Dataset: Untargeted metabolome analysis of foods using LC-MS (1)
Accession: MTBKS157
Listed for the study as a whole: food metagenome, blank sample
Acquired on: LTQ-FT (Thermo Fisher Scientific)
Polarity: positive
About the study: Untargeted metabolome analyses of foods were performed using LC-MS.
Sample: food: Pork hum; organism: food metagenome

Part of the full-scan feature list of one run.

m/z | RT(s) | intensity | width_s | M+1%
950.470 | 2398 | 1.1e5 | 10 | 67
761.174 | 2398 | 8.0e4 | 10 | -
950.722 | 2398 | 7.6e4 | 9 | 64
476.307 | 2398 | 7.5e4 | 14 | -
720.015 | 2398 | 6.7e4 | 9 | 96
932.961 | 2398 | 5.9e4 | 14 | 60
597.313 | 2399 | 1.6e5 | 10 | 58
760.978 | 2399 | 1.5e5 | 12 | -
671.831 | 2399 | 1.4e5 | 12 | 118
624.306 | 2399 | 1.0e5 | 12 | 103
672.582 | 2399 | 7.7e4 | 10 | -
1049.535 | 2399 | 6.6e4 | 12 | 105
1079.524 | 2399 | 5.9e4 | 12 | 103
1014.015 | 2399 | 5.5e4 | 10 | 90
563.303 | 2401 | 1.2e5 | 12 | 107
997.422 | 2401 | 6.6e4 | 14 | 54
1080.530 | 2403 | 1.5e5 | 12 | 187
652.830 | 2403 | 7.7e4 | 10 | 48
1015.492 | 2403 | 6.2e4 | 9 | 73
811.087 | 2403 | 5.5e4 | 11 | -
578.807 | 2405 | 1.7e5 | 12 | 68
633.083 | 2405 | 1.4e5 | 11 | -
806.643 | 2405 | 1.3e5 | 9 | -
842.773 | 2405 | 1.3e5 | 11 | 165
928.494 | 2405 | 1.1e5 | 10 | 86
811.116 | 2405 | 1.0e5 | 11 | -
771.407 | 2405 | 9.4e4 | 11 | 130
932.212 | 2405 | 7.3e4 | 7 | -
652.579 | 2405 | 6.6e4 | 12 | 63
579.559 | 2405 | 6.4e4 | 9 | -
931.961 | 2405 | 5.5e4 | 9 | 105
579.058 | 2406 | 2.0e5 | 11 | -
806.396 | 2408 | 1.1e5 | 12 | 60
638.751 | 2408 | 1.0e5 | 19 | -
766.179 | 2408 | 5.8e4 | 16 | -
957.006 | 2408 | 5.7e4 | 11 | 117
873.239 | 2410 | 1.8e5 | 12 | -
727.868 | 2410 | 1.7e5 | 11 | 72
727.700 | 2410 | 1.0e5 | 14 | 137
873.841 | 2410 | 8.8e4 | 11 | -
